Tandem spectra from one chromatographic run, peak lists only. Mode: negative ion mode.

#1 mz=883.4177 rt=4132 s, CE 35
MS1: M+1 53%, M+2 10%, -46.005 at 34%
M (8 to 33%)	378.089 / 383.222 / 515.303 / 751.312 / 797.978 / 848.005
S (over 33%)	549.357 / 561.963 / 563.587 / 646.319 / 654.826 / 786.483 / 815.135 / 820.013 / 835.370 / 839.304 / 864.732 / 865.390

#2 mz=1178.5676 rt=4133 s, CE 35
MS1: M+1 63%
W (up to 8%)	746.129 / 991.530 / 994.794 / 1049.457 / 1122.061
M (8 to 33%)	373.654 / 516.287 / 631.690 / 880.851 / 897.118 / 905.343 / 1043.696 / 1060.741 / 1116.066 / 1116.751 / 1160.766
S (over 33%)	1160.018

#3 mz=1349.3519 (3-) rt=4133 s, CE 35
W (up to 8%)	1235.856
M (8 to 33%)	1323.737 / 1327.704
S (over 33%)	1310.024 / 1329.619

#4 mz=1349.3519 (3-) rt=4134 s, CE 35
M (8 to 33%)	506.267 / 767.998 / 1314.129 / 1319.001
S (over 33%)	1303.974 / 1324.001 / 1329.931 / 1332.579

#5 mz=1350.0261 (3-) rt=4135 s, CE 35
W (up to 8%)	437.300
M (8 to 33%)	1173.968 / 1309.389 / 1319.300 / 1323.427 / 1326.754 / 1331.302 / 1552.104 / 1757.682
S (over 33%)	1250.407 / 1329.597

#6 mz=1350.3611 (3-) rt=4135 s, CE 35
W (up to 8%)	782.452 / 1284.810 / 1313.652 / 1331.371
M (8 to 33%)	1300.906 / 1309.668 / 1319.905 / 1324.618 / 1335.229 / 1603.448
S (over 33%)	1329.753

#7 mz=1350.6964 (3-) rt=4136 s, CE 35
W (up to 8%)	1242.448 / 1270.279
M (8 to 33%)	575.468 / 662.166 / 1041.408 / 1080.653 / 1093.880 / 1305.885 / 1331.777
S (over 33%)	1311.796 / 1320.941 / 1329.963

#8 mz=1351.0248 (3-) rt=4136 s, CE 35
M (8 to 33%)	1106.167 / 1230.064 / 1247.735 / 1306.805 / 1336.033
S (over 33%)	1081.406 / 1297.398 / 1320.284 / 1321.057 / 1326.408 / 1330.317 / 1331.225 / 1332.892 / 1525.684

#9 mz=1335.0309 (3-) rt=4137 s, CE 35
W (up to 8%)	990.596 / 1284.960 / 1295.700 / 1303.560 / 1310.457 / 1313.245 / 1314.992 / 1318.594 / 1700.288
M (8 to 33%)	1294.780 / 1299.204 / 1300.036 / 1304.497 / 1305.156 / 1308.901 / 1314.119 / 1319.536
S (over 33%)	1309.732

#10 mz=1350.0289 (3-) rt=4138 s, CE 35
M (8 to 33%)	605.422 / 947.480 / 1241.607 / 1261.258 / 1309.134 / 1331.579 / 1335.229
S (over 33%)	1323.263 / 1329.593

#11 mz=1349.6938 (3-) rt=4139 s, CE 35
M (8 to 33%)	1263.406 / 1273.699 / 1309.496 / 1319.204 / 1334.972 / 1402.787 / 1754.308 / 1772.042
S (over 33%)	1303.974 / 1305.061 / 1314.395 / 1318.155 / 1322.718 / 1324.465 / 1326.163 / 1327.224 / 1329.123 / 1330.161

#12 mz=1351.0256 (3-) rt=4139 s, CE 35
M (8 to 33%)	798.796 / 1002.162 / 1325.762 / 1330.409 / 1334.973 / 1800.189
S (over 33%)	907.607 / 1300.815

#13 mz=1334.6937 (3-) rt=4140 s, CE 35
W (up to 8%)	989.903 / 990.753 / 1270.091 / 1284.759 / 1294.117 / 1300.030 / 1303.452 / 1305.305 / 1307.392 / 1353.867
M (8 to 33%)	1294.960 / 1299.264 / 1304.606 / 1308.814 / 1313.149 / 1314.131 / 1319.279
S (over 33%)	1309.533

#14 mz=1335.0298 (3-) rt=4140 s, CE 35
W (up to 8%)	991.432 / 1288.946 / 1294.465 / 1317.821 / 1318.819 / 1353.034 / 1354.083 / 1699.935
M (8 to 33%)	1285.055 / 1295.219 / 1303.628 / 1313.654 / 1314.483
S (over 33%)	1299.627 / 1305.036 / 1309.325 / 1309.956 / 1319.624

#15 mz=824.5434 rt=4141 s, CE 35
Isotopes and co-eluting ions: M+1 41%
W (up to 8%)	279.280
M (8 to 33%)	763.835
S (over 33%)	764.450

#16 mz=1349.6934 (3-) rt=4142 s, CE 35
W (up to 8%)	668.948
M (8 to 33%)	545.346 / 574.406 / 1184.786 / 1249.729 / 1259.396 / 1312.466 / 1313.351 / 1321.807 / 1324.652 / 1481.539 / 1947.799
S (over 33%)	1319.462 / 1326.213 / 1328.411

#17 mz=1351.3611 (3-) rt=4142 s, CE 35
M (8 to 33%)	571.345 / 1024.388 / 1306.172 / 1306.866 / 1336.750 / 1806.415
S (over 33%)	1186.399 / 1311.867 / 1321.544 / 1324.020 / 1326.009 / 1326.697 / 1329.271 / 1330.323 / 1335.945 / 1420.506 / 1807.182

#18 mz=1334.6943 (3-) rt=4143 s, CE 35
W (up to 8%)	990.197 / 990.999 / 1005.654 / 1284.675 / 1288.698 / 1294.021 / 1300.080 / 1303.465 / 1318.029 / 1352.828
M (8 to 33%)	1294.769 / 1299.291 / 1308.834 / 1313.306 / 1314.165 / 1319.288
S (over 33%)	1304.751 / 1309.472

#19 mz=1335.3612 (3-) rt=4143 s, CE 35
W (up to 8%)	1280.580 / 1285.254 / 1289.512 / 1294.515 / 1299.265 / 1303.845 / 1309.254 / 1310.918 / 1313.709 / 1318.337 / 1319.234
M (8 to 33%)	1295.365 / 1300.018 / 1304.966 / 1305.729 / 1314.503 / 1319.941
S (over 33%)	1309.984

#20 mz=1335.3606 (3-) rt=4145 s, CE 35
W (up to 8%)	1284.719 / 1285.408 / 1289.301 / 1299.498 / 1303.956 / 1313.644 / 1315.015 / 1319.411
M (8 to 33%)	1295.283 / 1300.177 / 1305.293 / 1314.325 / 1320.013
S (over 33%)	1309.944

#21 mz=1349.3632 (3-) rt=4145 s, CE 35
W (up to 8%)	1225.302 / 1230.112 / 1314.276 / 1317.357 / 1323.858 / 1324.562 / 1328.909 / 1331.563
M (8 to 33%)	1298.925 / 1322.987 / 1326.303
S (over 33%)	1321.436 / 1328.187

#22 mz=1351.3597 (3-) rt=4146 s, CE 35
W (up to 8%)	1287.023
M (8 to 33%)	724.331 / 983.922 / 1143.516 / 1254.479 / 1306.547 / 1324.806 / 1337.031
S (over 33%)	1301.776 / 1320.590 / 1321.438 / 1326.215 / 1328.728 / 1331.060 / 1334.306 / 1335.934

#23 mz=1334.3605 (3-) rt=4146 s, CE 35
W (up to 8%)	1255.524 / 1284.427 / 1288.501 / 1295.176 / 1298.507 / 1303.029 / 1303.658 / 1310.053 / 1312.472 / 1353.161
M (8 to 33%)	1294.453 / 1299.147 / 1304.569 / 1308.596 / 1313.290 / 1313.963 / 1319.052
S (over 33%)	1309.232

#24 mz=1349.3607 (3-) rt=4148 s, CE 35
W (up to 8%)	374.415 / 954.476 / 1015.125 / 1058.454 / 1217.110 / 1300.644 / 1305.576 / 1310.364 / 1324.386 / 1326.929 / 1327.894 / 1554.019
M (8 to 33%)	1315.955 / 1322.036 / 1791.427
S (over 33%)	1321.237 / 1325.815

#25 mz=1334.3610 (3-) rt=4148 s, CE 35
W (up to 8%)	1269.947 / 1284.034 / 1284.657 / 1289.377 / 1303.168 / 1303.953 / 1310.248 / 1317.645 / 1353.389
M (8 to 33%)	1294.549 / 1298.736 / 1299.408 / 1304.582 / 1308.609 / 1313.114 / 1313.868 / 1319.097
S (over 33%)	1309.248

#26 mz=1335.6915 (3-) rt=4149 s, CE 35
W (up to 8%)	1285.351 / 1286.088 / 1289.495 / 1290.812 / 1294.986 / 1299.743 / 1304.249 / 1311.137 / 1314.078 / 1315.388 / 1318.791
M (8 to 33%)	1295.603 / 1300.411 / 1305.583 / 1314.709 / 1320.149
S (over 33%)	1310.225

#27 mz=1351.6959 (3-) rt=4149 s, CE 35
M (8 to 33%)	655.586 / 907.358 / 1196.466 / 1297.914 / 1307.688 / 1317.446 / 1323.231 / 1325.314 / 1327.150 / 1585.895 / 1592.176
S (over 33%)	1233.814 / 1295.155 / 1315.933 / 1321.444 / 1322.156 / 1330.463 / 1336.862

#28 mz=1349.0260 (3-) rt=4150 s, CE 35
W (up to 8%)	525.182 / 1322.329 / 1404.949
M (8 to 33%)	1292.074 / 1298.918 / 1313.770 / 1317.166 / 1318.920 / 1327.656
S (over 33%)	1320.696 / 1321.517 / 1323.599 / 1325.666

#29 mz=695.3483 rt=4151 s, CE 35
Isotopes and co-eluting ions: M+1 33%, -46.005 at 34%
W (up to 8%)	265.254 / 269.183 / 279.327 / 401.315 / 415.331 / 478.344 / 545.465 / 553.419 / 569.811 / 632.238 / 634.951 / 651.186 / 663.547 / 673.381 / 677.529
M (8 to 33%)	397.202
S (over 33%)	630.940 / 649.103

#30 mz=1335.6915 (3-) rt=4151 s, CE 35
W (up to 8%)	991.772 / 1285.627 / 1289.689 / 1291.082 / 1299.570 / 1304.082 / 1309.615 / 1318.792 / 1354.504
M (8 to 33%)	1295.487 / 1300.243 / 1305.160 / 1305.789 / 1314.013 / 1314.904 / 1320.179
S (over 33%)	1310.257

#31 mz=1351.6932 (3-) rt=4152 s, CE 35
W (up to 8%)	1335.467 / 1604.706
M (8 to 33%)	1083.152 / 1250.347 / 1264.418 / 1311.663 / 1315.714 / 1316.542 / 1320.949 / 1322.802 / 1326.209 / 1327.274 / 1331.500
S (over 33%)	1240.308 / 1296.435 / 1321.884 / 1330.637 / 1336.263

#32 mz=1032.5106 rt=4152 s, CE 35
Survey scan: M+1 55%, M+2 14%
W (up to 8%)	398.227 / 666.144 / 701.921 / 804.638 / 898.169 / 908.596 / 920.510 / 944.337 / 959.841 / 971.139 / 985.657 / 988.228
M (8 to 33%)	305.817 / 901.374 / 945.366 / 970.509 / 1014.474
S (over 33%)	308.178

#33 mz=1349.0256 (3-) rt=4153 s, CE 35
W (up to 8%)	480.241 / 567.357 / 658.399 / 980.412 / 1018.246 / 1304.456
M (8 to 33%)	977.651 / 1323.354 / 1324.064 / 1325.671 / 1326.402 / 1327.276 / 1330.028
S (over 33%)	1321.270

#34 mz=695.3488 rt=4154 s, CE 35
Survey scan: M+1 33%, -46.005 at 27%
W (up to 8%)	269.053 / 365.080 / 399.298 / 401.382 / 413.278 / 415.282 / 433.193 / 498.471 / 623.353 / 634.176 / 647.538 / 651.111 / 674.629 / 676.808
M (8 to 33%)	397.218 / 631.167 / 648.662
S (over 33%)	649.302

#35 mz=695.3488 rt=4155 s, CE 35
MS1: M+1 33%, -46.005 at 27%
W (up to 8%)	365.431 / 377.386 / 397.299 / 415.343 / 433.337 / 592.108 / 594.220 / 606.033 / 631.918 / 632.690 / 653.377 / 660.247 / 674.053 / 677.463 / 679.702
M (8 to 33%)	279.232 / 673.079
S (over 33%)	650.068

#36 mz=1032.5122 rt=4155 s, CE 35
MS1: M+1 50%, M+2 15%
W (up to 8%)	290.285 / 702.927 / 707.200 / 723.141 / 782.594 / 798.259 / 819.944 / 867.520 / 901.038 / 927.327 / 966.553 / 970.052 / 971.037 / 985.763 / 988.392
M (8 to 33%)	367.239
S (over 33%)	308.128 / 1014.252

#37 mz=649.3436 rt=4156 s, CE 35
W (up to 8%)	235.148 / 253.111 / 287.196 / 305.217 / 501.895 / 630.663 / 631.360
S (over 33%)	397.212 / 415.198 / 605.155

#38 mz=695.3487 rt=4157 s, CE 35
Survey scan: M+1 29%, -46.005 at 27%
W (up to 8%)	280.352 / 397.076 / 433.254 / 524.083 / 600.635 / 604.902 / 647.885 / 651.695 / 670.622 / 672.631 / 678.444 / 679.622
M (8 to 33%)	279.254 / 415.240 / 512.415 / 542.265 / 649.428
S (over 33%)	650.286

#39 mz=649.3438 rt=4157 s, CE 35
W (up to 8%)	235.138 / 251.254 / 253.164 / 295.162 / 305.247 / 457.323 / 585.845 / 595.337 / 631.283
S (over 33%)	397.119 / 415.243 / 605.238

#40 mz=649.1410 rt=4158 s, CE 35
W (up to 8%)	235.034 / 251.234 / 253.135 / 287.133 / 305.187 / 323.261 / 549.613 / 589.473 / 590.324 / 595.096 / 595.889 / 603.623 / 630.798 / 631.464 / 640.458
S (over 33%)	397.182 / 415.236 / 605.262

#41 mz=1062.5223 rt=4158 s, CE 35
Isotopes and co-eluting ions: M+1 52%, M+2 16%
W (up to 8%)	350.211 / 376.246 / 752.496 / 789.321 / 895.457 / 932.953 / 1018.544
M (8 to 33%)	753.389 / 933.598 / 982.311 / 999.973 / 1008.379 / 1015.795 / 1043.604
S (over 33%)	308.138 / 1000.581 / 1026.342 / 1044.355

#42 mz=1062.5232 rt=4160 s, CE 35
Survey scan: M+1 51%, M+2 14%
W (up to 8%)	753.411 / 871.480 / 933.632 / 969.392 / 981.654 / 999.610 / 1016.544 / 1039.953
M (8 to 33%)	308.033 / 376.280 / 727.411 / 932.938 / 982.477 / 1008.569 / 1015.710
S (over 33%)	1000.390 / 1026.314 / 1044.235

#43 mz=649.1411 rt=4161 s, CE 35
W (up to 8%)	235.083 / 251.309 / 253.127 / 287.170 / 379.278 / 416.055 / 429.333 / 511.308 / 557.731 / 589.249 / 590.472 / 603.481 / 613.475 / 630.443 / 631.087
S (over 33%)	397.286 / 415.255 / 605.284

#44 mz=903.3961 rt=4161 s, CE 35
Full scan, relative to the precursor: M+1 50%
W (up to 8%)	486.040 / 504.151 / 816.128 / 824.307 / 825.253
M (8 to 33%)	736.431 / 867.387
S (over 33%)	823.340

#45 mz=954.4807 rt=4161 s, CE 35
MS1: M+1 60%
W (up to 8%)	309.160 / 310.241 / 546.253 / 589.337 / 676.175 / 694.314 / 740.364 / 792.405 / 875.450 / 893.530
M (8 to 33%)	545.325 / 563.321 / 823.239 / 910.541
S (over 33%)	327.238 / 849.437 / 867.389 / 936.401

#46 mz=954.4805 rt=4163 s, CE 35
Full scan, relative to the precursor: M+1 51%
W (up to 8%)	291.284 / 309.246 / 326.214 / 563.401 / 571.014 / 589.278 / 676.466 / 806.621 / 893.393
M (8 to 33%)	310.184 / 545.241 / 823.471 / 866.730 / 910.505
S (over 33%)	327.231 / 849.352 / 867.454 / 936.306

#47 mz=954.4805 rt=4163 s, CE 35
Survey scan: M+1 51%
W (up to 8%)	311.176 / 547.297 / 564.298 / 793.272 / 823.874 / 894.336
M (8 to 33%)	310.249 / 328.300 / 545.214 / 546.331 / 849.539 / 867.429 / 911.579 / 936.557
S (over 33%)	327.078 / 850.467 / 868.394 / 937.433

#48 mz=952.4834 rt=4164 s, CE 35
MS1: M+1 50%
W (up to 8%)	277.234 / 308.342 / 544.283 / 561.321 / 679.390 / 738.323 / 935.324
M (8 to 33%)	351.305 / 543.238 / 587.265 / 692.335 / 821.564 / 891.160
S (over 33%)	325.187 / 847.411 / 865.433 / 908.444 / 934.311

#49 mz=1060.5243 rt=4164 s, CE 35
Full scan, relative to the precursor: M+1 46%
W (up to 8%)	696.226 / 725.449 / 825.360 / 895.589 / 913.304 / 980.373 / 1006.563
M (8 to 33%)	751.505 / 869.554 / 910.300 / 931.215 / 1024.448 / 1042.946
S (over 33%)	306.173 / 998.483 / 1013.766 / 1014.849 / 1042.337

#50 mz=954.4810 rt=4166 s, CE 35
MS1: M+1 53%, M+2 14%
W (up to 8%)	309.191 / 563.460 / 564.466 / 589.218 / 910.407
M (8 to 33%)	310.279 / 327.188 / 328.232 / 545.292 / 546.390 / 824.462 / 849.436 / 867.364 / 911.509 / 936.423
S (over 33%)	850.385 / 868.414 / 937.439

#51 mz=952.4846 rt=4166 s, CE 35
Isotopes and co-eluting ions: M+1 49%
W (up to 8%)	290.171 / 291.204 / 307.198 / 451.421 / 544.292 / 561.263 / 587.230 / 674.238 / 692.158
M (8 to 33%)	308.292 / 543.157 / 821.473 / 891.465 / 908.516
S (over 33%)	325.183 / 847.428 / 865.514 / 934.445

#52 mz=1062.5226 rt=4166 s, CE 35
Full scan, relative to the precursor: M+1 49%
W (up to 8%)	774.882
M (8 to 33%)	308.975 / 376.195 / 488.301 / 727.243 / 790.334 / 893.599 / 934.438 / 982.014 / 983.483 / 1000.423 / 1009.420 / 1044.812
S (over 33%)	308.182 / 1001.479 / 1016.807 / 1027.426 / 1045.559

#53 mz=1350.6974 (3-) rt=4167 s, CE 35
M (8 to 33%)	1300.467 / 1307.872 / 1319.926 / 1333.120 / 1554.622 / 1573.370 / 1758.956
S (over 33%)	1324.044 / 1330.087

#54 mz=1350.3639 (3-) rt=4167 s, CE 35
M (8 to 33%)	551.286 / 1132.651 / 1221.837 / 1314.825 / 1319.000 / 1319.602 / 1333.551
S (over 33%)	1303.405 / 1310.072 / 1323.643 / 1329.798 / 1332.247

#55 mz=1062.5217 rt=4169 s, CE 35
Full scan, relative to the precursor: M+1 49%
W (up to 8%)	617.074 / 716.841 / 753.622 / 897.592 / 978.684 / 983.271 / 1019.599
M (8 to 33%)	309.268 / 376.148 / 934.339 / 999.938 / 1016.837 / 1043.145 / 1045.697
S (over 33%)	308.192 / 1001.434 / 1027.464 / 1045.055

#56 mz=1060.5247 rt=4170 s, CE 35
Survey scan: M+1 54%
W (up to 8%)	313.050 / 374.383 / 725.551 / 742.636 / 869.425 / 874.270 / 895.808 / 973.858 / 980.702 / 1006.380 / 1015.479
M (8 to 33%)	931.502 / 1014.873
S (over 33%)	306.142 / 998.433 / 1013.801 / 1024.346 / 1042.285

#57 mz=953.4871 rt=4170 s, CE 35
W (up to 8%)	561.273 / 649.459 / 693.211 / 821.747
M (8 to 33%)	308.060 / 326.278 / 543.394 / 544.177 / 822.462 / 847.594 / 865.519 / 892.504 / 934.852
S (over 33%)	325.201 / 848.456 / 866.442 / 909.594 / 935.589

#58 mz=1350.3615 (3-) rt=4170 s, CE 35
M (8 to 33%)	786.974 / 915.411 / 1003.450 / 1321.221 / 1324.810 / 1331.343 / 1332.518 / 1333.495 / 1367.723 / 1903.162
S (over 33%)	1309.812 / 1319.840 / 1323.794 / 1329.527

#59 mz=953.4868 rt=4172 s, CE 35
W (up to 8%)	543.216 / 544.359 / 692.616 / 739.597 / 821.810 / 892.633 / 908.813
M (8 to 33%)	307.797 / 326.287 / 561.448 / 822.670 / 847.650 / 865.596 / 909.589
S (over 33%)	325.307 / 848.588 / 866.561 / 935.402

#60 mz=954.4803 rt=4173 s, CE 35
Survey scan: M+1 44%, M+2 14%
W (up to 8%)	310.185 / 546.311 / 547.444 / 695.727 / 808.023 / 850.346 / 877.741
M (8 to 33%)	327.345 / 328.362 / 545.298 / 825.518 / 868.353 / 895.583 / 912.190 / 939.132
S (over 33%)	851.468 / 869.454 / 938.321

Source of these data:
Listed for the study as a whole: Petroselinum crispum, blank sample
Instrument: LTQ-FT (Thermo Fisher Scientific)
Sample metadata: cultivar: Paramount; treatment: greenhouse grown, 34S labeled; tissue: shoot; organism: Petroselinum crispum
Dataset: LC-MS analysis of parsley
